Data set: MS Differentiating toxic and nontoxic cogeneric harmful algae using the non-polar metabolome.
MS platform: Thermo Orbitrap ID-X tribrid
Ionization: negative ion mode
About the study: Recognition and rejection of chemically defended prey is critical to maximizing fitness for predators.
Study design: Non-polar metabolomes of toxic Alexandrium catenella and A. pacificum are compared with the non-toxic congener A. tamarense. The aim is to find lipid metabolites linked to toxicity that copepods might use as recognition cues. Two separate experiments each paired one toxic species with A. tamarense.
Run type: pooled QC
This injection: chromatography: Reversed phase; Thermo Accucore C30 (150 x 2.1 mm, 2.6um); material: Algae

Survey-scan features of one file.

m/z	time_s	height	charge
1097.517	347	3.3e6	1
724.519	349	8.5e5	1
610.541	350	3.1e6	1
731.594	350	1.2e6	1
749.499	351	9.0e5	1
681.512	352	2.8e6	1
1018.530	353	2.6e6	1
158.975	355	2.0e6	1
909.503	357	1.8e6	1
717.548	362	8.7e5	1
995.576	362	2.6e6	1
1308.314	363	2.0e6	1
1307.314	363	1.4e6	-
602.528	367	1.7e6	1
612.557	368	2.7e7	1
680.544	368	4.7e6	1
726.535	369	3.6e6	1
1579.131	369	1.7e6	1
830.592	369	1.5e6	1
609.557	370	5.8e6	1
158.975	371	1.0e6	-
1011.570	371	8.3e7	1
1978.144	371	5.2e6	1
1079.559	371	4.5e6	1
1125.549	372	2.2e6	1
1435.308	374	1.0e6	1
1321.329	375	1.6e7	1
1389.317	375	9.5e5	1
1047.682	376	1.2e6	1
928.689	377	3.4e6	1
1055.478	379	1.7e6	1
1929.983	379	8.8e5	1
987.490	379	2.1e7	1
1003.485	379	2.2e6	1
757.543	381	1.1e6	1
745.610	382	1.1e6	1
1079.559	384	1.7e6	1
1978.143	385	1.4e6	1
1073.698	386	2.6e6	1
158.975	386	1.0e6	-
1011.570	387	6.3e7	1
657.512	387	4.6e6	1
656.515	387	1.2e6	-
1381.333	388	2.6e6	1
1075.713	388	1.8e6	1
553.531	389	1.4e7	1
683.527	389	7.8e6	1
682.531	389	1.9e6	-
639.520	389	9.6e5	1
1001.506	389	8.8e5	1
579.547	391	2.5e6	1
775.646	391	1.4e6	1
709.543	391	1.0e6	1
875.678	391	9.4e5	1
1016.741	391	5.3e6	1
917.631	391	2.3e6	1
1281.832	392	9.1e5	1
1395.348	393	3.4e7	1
239.060	393	2.0e6	1
223.029	393	1.6e6	1
165.041	393	1.1e6	-
313.079	393	1.1e6	1
1464.337	393	1.0e6	1
1336.766	393	1.4e6	1
1097.731	394	2.8e6	1
1017.501	394	1.2e6	1
954.704	395	5.4e6	1
1175.745	398	2.1e6	1
765.483	398	8.3e5	-
1350.781	399	2.3e6	1
1455.352	399	2.2e6	1
1256.809	399	8.4e5	1
1075.713	400	4.0e7	1
1143.701	400	8.7e5	1
1101.729	401	1.3e6	1
1469.367	402	3.0e7	1
239.060	402	1.7e6	1
223.029	402	1.3e6	-
975.682	402	9.2e5	1
956.720	404	4.5e7	1
1024.708	404	1.3e6	1
1270.825	404	9.9e5	1
1868.444	404	9.3e5	1
637.589	404	5.7e6	1
1099.747	405	1.1e6	1
1529.371	405	1.8e6	1
901.549	405	1.0e6	1
1075.747	406	2.7e6	1
1543.386	407	2.5e7	1
313.079	407	1.3e6	1
1125.762	409	1.8e7	1
1025.731	410	3.5e6	1
1603.390	410	1.9e6	1
1151.778	410	1.6e6	1
803.678	410	8.5e5	1
685.543	410	2.0e6	1
1051.746	411	1.6e6	1
581.562	411	1.4e6	1
1618.405	412	3.6e7	1
1617.405	412	2.1e7	-
1103.745	412	1.1e7	1
1129.760	413	8.4e5	1
1003.713	414	2.7e6	1
1677.409	414	1.1e6	1
1692.425	416	1.8e7	1
1691.425	417	1.1e7	-
1236.874	417	1.0e6	1
1752.429	418	1.4e6	1
884.720	418	1.2e6	1
1766.444	420	1.4e7	1
1765.444	420	7.4e6	-
1066.807	420	1.3e6	1
1053.762	422	5.9e6	1
1079.778	423	4.6e6	1
1839.462	424	5.2e6	1
1205.825	424	2.3e6	1
1054.807	424	9.3e5	1
1080.823	425	1.9e6	1
1031.745	425	1.5e6	1
831.636	425	1.1e6	1
1913.481	429	4.6e6	1
1094.838	429	1.5e6	1
1987.499	433	2.8e6	1
1094.838	438	8.4e5	1
1383.928	440	1.0e6	1
1547.998	448	1.9e6	1
1385.943	449	6.8e6	1
1413.975	462	2.0e6	1
248.961	513	8.8e5	-
724.872	704	1.4e6	-
860.848	704	8.8e5	1
792.860	705	1.1e6	-
588.897	706	1.7e6	-
452.923	706	1.7e6	-
520.911	706	1.6e6	1
384.935	706	1.4e6	-
656.885	706	1.3e6	1
316.948	706	1.1e6	1
248.961	706	1.0e6	1
